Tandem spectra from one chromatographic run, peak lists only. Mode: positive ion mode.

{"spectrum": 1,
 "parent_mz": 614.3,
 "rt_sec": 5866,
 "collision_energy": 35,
 "mz": [283.3, 306.5, 307.4, 415.3, 491.2, 510.7, 542.4, 553.8, 555.4, 561.4, 579.3, 595.6, 596.5, 597.4],
 "relInt": [15, 14, 30, 15, 16, 12, 13, 27, 12, 15, 21, 32, 52, 100]}

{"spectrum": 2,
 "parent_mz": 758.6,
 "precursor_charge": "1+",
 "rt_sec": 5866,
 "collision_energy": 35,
 "mz": [281.2, 355.4, 416.9, 497.0, 567.2, 571.4, 572.4, 616.4, 644.8, 684.7, 691.5, 699.9, 740.4, 741.3],
 "relInt": [50, 42, 51, 47, 48, 63, 49, 37, 38, 48, 57, 48, 100, 49]}

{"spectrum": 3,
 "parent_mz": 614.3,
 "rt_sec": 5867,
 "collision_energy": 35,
 "mz": [305.4, 306.6, 307.6, 333.1, 415.3, 432.5, 498.4, 546.1, 554.1, 565.6, 567.6, 568.7, 582.3, 597.1],
 "relInt": [13, 26, 19, 15, 13, 9, 8, 9, 13, 13, 14, 10, 10, 100]}

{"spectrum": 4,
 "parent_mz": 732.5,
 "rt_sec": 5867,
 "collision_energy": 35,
 "mz": [301.1, 327.1, 397.5, 413.0, 432.6, 547.2, 611.3, 627.1, 653.2, 671.5, 713.8, 714.7, 715.4, 732.4],
 "relInt": [5, 3, 3, 2, 3, 4, 4, 4, 3, 9, 10, 19, 100, 2]}

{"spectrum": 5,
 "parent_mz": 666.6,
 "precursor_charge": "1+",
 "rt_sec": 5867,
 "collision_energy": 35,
 "mz": [207.2, 368.9, 389.4, 415.2, 469.2, 609.6, 612.6, 622.5, 632.3, 633.5, 640.2, 649.8, 650.6, 651.4],
 "relInt": [20, 31, 27, 38, 27, 45, 25, 23, 53, 23, 26, 40, 100, 34]}

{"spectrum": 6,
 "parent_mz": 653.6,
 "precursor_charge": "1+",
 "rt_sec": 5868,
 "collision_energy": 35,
 "mz": [190.8, 319.2, 369.4, 383.3, 387.1, 401.4, 403.5, 415.2, 433.4, 579.1, 593.7, 595.3, 635.6, 636.5],
 "relInt": [3, 3, 4, 7, 5, 6, 3, 4, 3, 3, 3, 4, 100, 4]}

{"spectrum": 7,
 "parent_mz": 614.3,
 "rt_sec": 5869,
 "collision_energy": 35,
 "mz": [307.5, 370.5, 415.3, 422.2, 491.3, 509.9, 533.3, 568.4, 569.4, 572.0, 573.0, 595.4, 596.7, 597.4],
 "relInt": [40, 20, 41, 18, 18, 19, 31, 18, 22, 31, 21, 61, 57, 100]}

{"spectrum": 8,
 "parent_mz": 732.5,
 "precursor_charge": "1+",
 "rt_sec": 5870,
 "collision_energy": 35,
 "mz": [213.3, 257.2, 265.1, 301.1, 309.0, 345.0, 521.5, 547.3, 577.6, 686.0, 695.6, 697.6, 714.1, 715.3],
 "relInt": [3, 3, 4, 11, 7, 3, 2, 17, 3, 2, 2, 6, 4, 100]}

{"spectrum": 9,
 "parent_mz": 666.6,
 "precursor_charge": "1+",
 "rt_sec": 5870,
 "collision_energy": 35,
 "mz": [233.0, 251.0, 277.9, 386.3, 416.4, 417.4, 480.5, 521.6, 553.0, 591.6, 601.5, 625.6, 640.5, 650.5],
 "relInt": [26, 31, 30, 32, 31, 25, 25, 26, 34, 35, 41, 24, 35, 100]}

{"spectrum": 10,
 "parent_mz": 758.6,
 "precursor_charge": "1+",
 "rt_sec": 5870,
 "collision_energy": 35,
 "mz": [240.9, 277.2, 428.8, 551.3, 600.9, 670.0, 698.3, 699.7, 705.1, 722.4, 723.4, 739.7, 740.9, 741.6],
 "relInt": [54, 46, 40, 71, 63, 100, 75, 54, 41, 51, 46, 61, 75, 46]}

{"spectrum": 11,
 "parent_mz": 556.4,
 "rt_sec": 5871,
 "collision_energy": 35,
 "mz": [177.0, 179.2, 265.0, 283.3, 327.3, 371.2, 453.5, 489.0, 503.2, 521.4, 524.5, 525.4, 538.4, 539.2],
 "relInt": [3, 2, 4, 2, 3, 100, 4, 4, 3, 3, 2, 2, 13, 35]}

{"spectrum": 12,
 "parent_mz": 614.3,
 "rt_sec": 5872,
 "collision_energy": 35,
 "mz": [306.9, 307.6, 309.8, 415.2, 509.5, 521.3, 540.7, 567.5, 568.5, 572.1, 583.2, 595.8, 596.7, 597.4],
 "relInt": [17, 20, 10, 24, 13, 13, 11, 18, 10, 22, 12, 29, 53, 100]}

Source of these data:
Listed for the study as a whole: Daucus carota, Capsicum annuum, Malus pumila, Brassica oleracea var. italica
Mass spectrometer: LTQ-FT (Thermo Fisher Scientific)
Sample: tissue: flesh of fruit; isolate: KDRI2022_SE62_KP007; organism: Vitis sp.
Project: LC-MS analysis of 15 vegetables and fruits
